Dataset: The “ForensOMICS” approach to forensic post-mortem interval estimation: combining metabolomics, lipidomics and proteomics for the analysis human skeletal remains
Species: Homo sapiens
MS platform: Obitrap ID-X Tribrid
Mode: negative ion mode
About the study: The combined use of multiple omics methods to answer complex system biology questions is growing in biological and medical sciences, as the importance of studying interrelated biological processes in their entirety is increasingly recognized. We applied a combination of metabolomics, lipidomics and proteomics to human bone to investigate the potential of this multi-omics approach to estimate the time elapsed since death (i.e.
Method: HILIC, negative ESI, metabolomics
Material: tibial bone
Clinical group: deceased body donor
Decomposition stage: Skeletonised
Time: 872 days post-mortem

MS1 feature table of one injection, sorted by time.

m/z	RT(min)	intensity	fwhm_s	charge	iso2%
585.4829	7.12	8.9e4	6	-	-
559.5072	7.12	7.0e4	6	-	-
623.4987	7.12	7.0e4	7	-	-
1157.6979	7.12	6.1e4	5	1	78
1167.7269	7.12	6.0e4	4	1	-
1149.7297	7.12	5.4e4	7	-	-
438.2873	7.12	5.2e4	9	-	-
560.4615	7.12	4.7e4	4	-	-
714.5025	7.13	2.1e5	8	1	-
416.2819	7.13	2.0e5	7	1	-
455.2482	7.13	1.4e5	8	1	-
771.5886	7.13	9.3e4	7	-	-
421.2972	7.13	8.1e4	10	1	-
616.4558	7.13	7.6e4	6	1	-
658.5156	7.13	7.4e4	6	1	-
701.6058	7.13	7.0e4	6	1	-
561.3019	7.13	6.0e4	5	-	-
773.5772	7.13	6.0e4	4	-	-
445.2194	7.13	5.3e4	4	-	-
822.6106	7.13	5.0e4	6	-	-
617.5086	7.14	2.7e5	7	1	11
544.3112	7.14	1.8e5	8	1	-
782.6123	7.14	1.5e5	5	1	17
793.6016	7.14	1.1e5	6	-	-
770.5824	7.14	9.6e4	5	-	-
616.5052	7.14	9.0e4	6	-	-
746.5758	7.14	7.1e4	5	-	-
527.2878	7.14	6.3e4	16	-	-
588.4739	7.14	6.0e4	5	-	-
681.5062	7.14	6.0e4	9	1	34
821.5545	7.14	5.8e4	6	-	-
586.3244	7.14	5.7e4	7	-	-
578.3648	7.15	5.9e4	5	1	-
783.5735	7.15	5.2e4	5	1	-
1150.7333	7.15	5.0e4	6	1	-
639.5298	7.16	5.8e4	7	1	-
622.4696	7.17	1.3e5	7	1	33
1123.7142	7.17	1.1e5	7	-	-
791.5910	7.17	7.3e4	6	1	-
1133.7442	7.17	6.2e4	7	1	-
631.4757	7.17	5.9e4	6	-	-
878.5980	7.17	5.7e4	5	1	-
634.5048	7.18	1.4e5	8	-	-
668.5061	7.18	7.3e4	6	-	-
587.4357	7.18	7.1e4	7	-	-
701.4887	7.18	7.1e4	8	-	-
1125.7163	7.18	6.4e4	7	-	-
643.4240	7.18	4.6e4	5	-	-
727.4357	7.20	9.3e4	5	1	-
685.5264	7.21	2.9e5	8	1	22
616.3502	7.21	2.7e5	136	-	-
659.5708	7.21	1.6e5	5	1	-
630.4718	7.21	1.6e5	6	-	-
700.4854	7.21	1.3e5	7	-	-
774.4807	7.21	1.2e5	9	-	-
772.3741	7.21	1.0e5	16	-	-
1124.7171	7.21	8.2e4	8	-	-
1137.9227	7.21	6.6e4	4	1	-
452.3108	7.21	5.7e4	15	-	-
637.5498	7.21	5.5e4	7	1	-
465.4294	7.21	5.5e4	5	-	-
753.5120	7.21	4.9e4	6	-	-
788.5855	7.22	1.4e5	6	1	16
816.5728	7.22	1.4e5	7	-	-
676.5249	7.22	1.1e5	5	1	-
705.4379	7.22	1.1e5	5	1	-
724.5939	7.22	8.0e4	6	-	-
600.3735	7.22	7.6e4	42	-	-
1127.8944	7.22	5.3e4	4	-	-
888.6204	7.23	3.0e5	5	1	20
696.4603	7.23	1.6e5	6	1	-
1041.9387	7.23	8.2e4	4	1	33
693.4212	7.23	7.6e4	6	1	-
654.5288	7.23	7.5e4	5	1	-
655.4587	7.24	8.4e4	5	-	-
772.5912	7.24	6.9e4	7	1	-
723.4791	7.24	6.6e4	6	1	-
553.4347	7.24	6.0e4	5	-	-
705.5475	7.24	5.5e4	7	-	-
761.4090	7.24	5.2e4	7	1	-
991.9597	7.25	2.7e5	5	1	20
1018.9722	7.25	1.8e5	5	1	27
531.4530	7.25	1.7e5	6	1	27
794.6120	7.25	1.6e5	6	1	-
767.4251	7.25	8.3e4	6	1	-
829.3952	7.25	5.2e4	5	-	-
631.4507	7.26	2.7e5	5	1	10
680.5266	7.26	2.3e5	5	1	58
636.4798	7.26	2.3e5	5	1	14
690.5053	7.26	2.2e5	8	1	-
675.5421	7.26	2.2e5	5	-	-
607.5046	7.26	1.9e5	5	1	-
703.5374	7.26	1.8e5	5	1	-
489.3934	7.26	1.6e5	6	1	-
899.7888	7.26	1.5e5	6	1	31
699.4380	7.26	1.4e5	6	1	-
625.4340	7.26	1.0e5	6	1	-
774.5436	7.26	9.0e4	5	-	-
817.5767	7.26	7.2e4	12	1	-
1065.0119	7.26	7.2e4	4	-	-
